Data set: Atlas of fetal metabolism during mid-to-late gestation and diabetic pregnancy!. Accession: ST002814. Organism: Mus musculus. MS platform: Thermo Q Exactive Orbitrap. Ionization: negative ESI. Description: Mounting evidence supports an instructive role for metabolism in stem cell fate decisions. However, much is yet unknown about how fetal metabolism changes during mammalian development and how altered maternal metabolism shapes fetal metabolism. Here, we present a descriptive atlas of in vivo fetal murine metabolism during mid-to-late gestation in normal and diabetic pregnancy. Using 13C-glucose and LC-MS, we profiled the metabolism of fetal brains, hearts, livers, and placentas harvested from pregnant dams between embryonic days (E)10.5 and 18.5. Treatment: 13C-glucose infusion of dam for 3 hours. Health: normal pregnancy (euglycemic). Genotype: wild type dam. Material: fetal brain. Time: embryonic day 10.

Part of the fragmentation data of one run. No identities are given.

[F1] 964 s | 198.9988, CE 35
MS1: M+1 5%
m/z | rel. int. %
---: | ---:
58.9925 | 23
68.9943 | 29
128.9955 | 100
146.9861 | 16
154.9583 | 6

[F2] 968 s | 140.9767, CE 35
m/z | rel. int. %
---: | ---:
56.9943 | 14
74.9923 | 100
75.9931 | 9
122.9661 | 7

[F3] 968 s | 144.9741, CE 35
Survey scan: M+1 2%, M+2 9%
m/z | rel. int. %
---: | ---:
56.9944 | 100
60.9916 | 14
99.0412 | 5
100.9842 | 19

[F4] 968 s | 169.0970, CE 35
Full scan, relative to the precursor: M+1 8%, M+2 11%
m/z | rel. int. %
---: | ---:
71.0126 | 7
90.0139 | 5
125.0951 | 11
165.1518 | 7
169.0967 | 100

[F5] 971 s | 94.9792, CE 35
m/z | rel. int. %
---: | ---:
76.9686 | 100
94.9792 | 65

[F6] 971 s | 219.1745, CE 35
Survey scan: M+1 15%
m/z | rel. int. %
---: | ---:
219.0839 | 1
219.1392 | 1
219.1746 | 100
219.2529 | 1

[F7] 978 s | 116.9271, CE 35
m/z | rel. int. %
---: | ---:
60.9917 | 51
72.9684 | 16
73.0280 | 17
99.9243 | 16
116.9271 | 100

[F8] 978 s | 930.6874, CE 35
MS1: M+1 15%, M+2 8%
m/z | rel. int. %
---: | ---:
166.0533 | 36
498.1932 | 30
573.5129 | 27
612.7985 | 55
718.7597 | 100
824.7220 | 37
892.1686 | 42

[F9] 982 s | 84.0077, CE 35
m/z | rel. int. %
---: | ---:
60.9193 | 83
63.8265 | 100
67.1199 | 92
68.4381 | 89
68.7929 | 88

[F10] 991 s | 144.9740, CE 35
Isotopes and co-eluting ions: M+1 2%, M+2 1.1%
m/z | rel. int. %
---: | ---:
56.9944 | 100
60.9917 | 12
100.9841 | 18

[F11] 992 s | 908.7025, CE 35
m/z | rel. int. %
---: | ---:
65.1514 | 83
66.1772 | 81
84.4978 | 72
91.2429 | 86
100.2585 | 73
113.3524 | 73
118.3935 | 92
129.5708 | 100
483.4290 | 98
718.7596 | 95

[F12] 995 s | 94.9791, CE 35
m/z | rel. int. %
---: | ---:
76.9685 | 100
94.9791 | 69

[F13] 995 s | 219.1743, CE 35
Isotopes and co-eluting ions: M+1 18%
m/z | rel. int. %
---: | ---:
219.0829 | 1
219.1310 | 1
219.1746 | 100
219.2543 | 1

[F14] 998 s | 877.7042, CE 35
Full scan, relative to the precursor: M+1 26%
m/z | rel. int. %
---: | ---:
93.9526 | 71
158.1980 | 78
310.1128 | 75
486.1895 | 100
579.6066 | 86
756.6969 | 78

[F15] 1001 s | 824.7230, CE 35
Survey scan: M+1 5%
m/z | rel. int. %
---: | ---:
188.9381 | 36
206.0125 | 21
229.2790 | 21
288.8568 | 21
384.4718 | 19
460.3707 | 20
506.8353 | 24
515.5007 | 18
519.0962 | 19
527.6350 | 23
612.7938 | 100
637.2515 | 19
652.9822 | 22
764.0775 | 20
768.9692 | 20

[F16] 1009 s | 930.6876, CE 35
m/z | rel. int. %
---: | ---:
158.1994 | 100
216.1917 | 74
266.1856 | 79
908.5051 | 93

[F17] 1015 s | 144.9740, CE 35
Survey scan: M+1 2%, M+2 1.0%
m/z | rel. int. %
---: | ---:
56.9944 | 100
60.9916 | 14
100.9841 | 18

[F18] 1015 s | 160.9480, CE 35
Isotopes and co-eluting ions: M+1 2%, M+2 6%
m/z | rel. int. %
---: | ---:
60.9917 | 100
72.9683 | 63
116.9581 | 13

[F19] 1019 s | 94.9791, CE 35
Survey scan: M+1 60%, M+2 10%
m/z | rel. int. %
---: | ---:
76.9685 | 100
94.9791 | 64

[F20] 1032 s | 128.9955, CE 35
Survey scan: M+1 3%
m/z | rel. int. %
---: | ---:
58.9924 | 72
68.9943 | 67
85.0280 | 9
128.9954 | 100

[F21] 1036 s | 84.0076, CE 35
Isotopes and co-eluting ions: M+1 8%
m/z | rel. int. %
---: | ---:
57.4443 | 100
62.3352 | 96

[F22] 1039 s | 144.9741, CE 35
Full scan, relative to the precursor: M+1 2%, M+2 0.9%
m/z | rel. int. %
---: | ---:
56.9944 | 100
60.9917 | 14
99.0413 | 5
100.9841 | 19

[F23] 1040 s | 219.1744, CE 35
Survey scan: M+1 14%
m/z | rel. int. %
---: | ---:
60.9915 | 1
219.1745 | 100

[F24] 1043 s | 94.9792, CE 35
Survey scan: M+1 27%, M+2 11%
m/z | rel. int. %
---: | ---:
76.9685 | 100
94.9791 | 65

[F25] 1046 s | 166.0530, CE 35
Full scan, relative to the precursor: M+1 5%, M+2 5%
m/z | rel. int. %
---: | ---:
56.9944 | 4
60.9917 | 13
68.9943 | 22
79.9559 | 36
80.9635 | 2
122.9661 | 40
140.9767 | 22
166.0530 | 100

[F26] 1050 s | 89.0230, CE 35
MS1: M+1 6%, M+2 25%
m/z | rel. int. %
---: | ---:
59.0127 | 5
71.0123 | 4
73.0099 | 6
89.0230 | 100

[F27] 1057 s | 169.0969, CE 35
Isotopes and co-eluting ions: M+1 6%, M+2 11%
m/z | rel. int. %
---: | ---:
54.0136 | 4
71.0127 | 7
125.0962 | 9
169.0971 | 100

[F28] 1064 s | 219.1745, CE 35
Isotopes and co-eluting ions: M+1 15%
m/z | rel. int. %
---: | ---:
219.0902 | 1
219.1386 | 1
219.1746 | 100
219.2202 | 1
219.2475 | 1
219.2710 | 1

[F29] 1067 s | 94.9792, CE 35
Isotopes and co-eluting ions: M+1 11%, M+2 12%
m/z | rel. int. %
---: | ---:
76.9685 | 100
94.9792 | 65

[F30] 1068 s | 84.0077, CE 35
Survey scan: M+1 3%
m/z | rel. int. %
---: | ---:
73.6737 | 100

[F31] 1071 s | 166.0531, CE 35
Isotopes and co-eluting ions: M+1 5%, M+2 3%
m/z | rel. int. %
---: | ---:
60.9916 | 2
68.9943 | 16
79.9559 | 35
80.9637 | 2
122.0313 | 2
122.9661 | 5
140.9768 | 3
166.0530 | 100

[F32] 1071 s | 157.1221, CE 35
m/z | rel. int. %
---: | ---:
60.9917 | 5
74.9923 | 100
75.9929 | 9
90.9700 | 89
113.0591 | 7
157.1221 | 95

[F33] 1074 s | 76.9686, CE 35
m/z | rel. int. %
---: | ---:
50.1562 | 1
72.3487 | 1
76.9686 | 100

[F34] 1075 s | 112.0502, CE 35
m/z | rel. int. %
---: | ---:
55.0012 | 6
60.0550 | 6
61.8844 | 7
68.9942 | 29
85.9801 | 7
112.0502 | 100

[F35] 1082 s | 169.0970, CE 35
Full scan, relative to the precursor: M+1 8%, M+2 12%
m/z | rel. int. %
---: | ---:
73.0630 | 7
88.9717 | 6
142.1221 | 7
169.0970 | 100

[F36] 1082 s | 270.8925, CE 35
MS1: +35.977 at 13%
m/z | rel. int. %
---: | ---:
110.9809 | 5
111.0791 | 4
170.0891 | 5
187.1768 | 5
210.0587 | 5
252.8827 | 17
270.8914 | 100

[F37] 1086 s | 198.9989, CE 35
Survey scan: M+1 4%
m/z | rel. int. %
---: | ---:
58.9925 | 23
60.9917 | 7
68.9943 | 23
128.9954 | 100
146.9861 | 12
154.9583 | 8

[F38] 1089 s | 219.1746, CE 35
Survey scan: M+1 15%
m/z | rel. int. %
---: | ---:
219.0945 | 1
219.1284 | 1
219.1745 | 100
219.2099 | 1
219.2666 | 1

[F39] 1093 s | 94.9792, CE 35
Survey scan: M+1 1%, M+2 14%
m/z | rel. int. %
---: | ---:
76.9685 | 100
94.9792 | 68

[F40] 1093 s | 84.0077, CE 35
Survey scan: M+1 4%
m/z | rel. int. %
---: | ---:
50.3107 | 79
64.6453 | 94
80.1569 | 100

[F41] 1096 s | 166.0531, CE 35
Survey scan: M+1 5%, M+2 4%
m/z | rel. int. %
---: | ---:
60.9917 | 3
68.9943 | 14
79.9558 | 37
80.9636 | 3
122.9661 | 11
140.9765 | 6
166.0530 | 100

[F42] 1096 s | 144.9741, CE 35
m/z | rel. int. %
---: | ---:
56.9944 | 100
60.9917 | 16
83.0491 | 9
99.0416 | 5
100.9845 | 14
101.0595 | 8

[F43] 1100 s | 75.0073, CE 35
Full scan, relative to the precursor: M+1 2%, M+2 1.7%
m/z | rel. int. %
---: | ---:
72.9918 | 5
73.0283 | 6
75.0073 | 100

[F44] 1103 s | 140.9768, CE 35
m/z | rel. int. %
---: | ---:
56.9944 | 5
74.9923 | 100
75.9932 | 6

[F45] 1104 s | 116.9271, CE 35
m/z | rel. int. %
---: | ---:
60.9917 | 100
72.9682 | 37
73.0280 | 20
74.9920 | 6
99.9242 | 13
116.9270 | 66

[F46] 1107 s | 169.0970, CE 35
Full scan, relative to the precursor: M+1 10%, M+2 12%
m/z | rel. int. %
---: | ---:
87.9035 | 9
125.0960 | 14
129.0638 | 8
169.0973 | 100

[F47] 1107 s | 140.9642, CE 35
m/z | rel. int. %
---: | ---:
74.9923 | 100
75.9934 | 6

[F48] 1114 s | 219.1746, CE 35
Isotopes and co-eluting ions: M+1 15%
m/z | rel. int. %
---: | ---:
219.0903 | 1
219.1745 | 100
219.2102 | 1
219.2502 | 1

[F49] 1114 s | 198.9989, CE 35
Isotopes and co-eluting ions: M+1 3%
m/z | rel. int. %
---: | ---:
58.9925 | 23
68.9943 | 30
128.9954 | 100
146.9861 | 14
154.9586 | 13

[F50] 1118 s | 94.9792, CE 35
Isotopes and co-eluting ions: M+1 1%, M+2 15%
m/z | rel. int. %
---: | ---:
76.9686 | 100
94.9792 | 68

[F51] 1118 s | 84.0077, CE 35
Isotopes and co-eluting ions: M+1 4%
m/z | rel. int. %
---: | ---:
56.4333 | 86
63.2518 | 92
66.2496 | 100
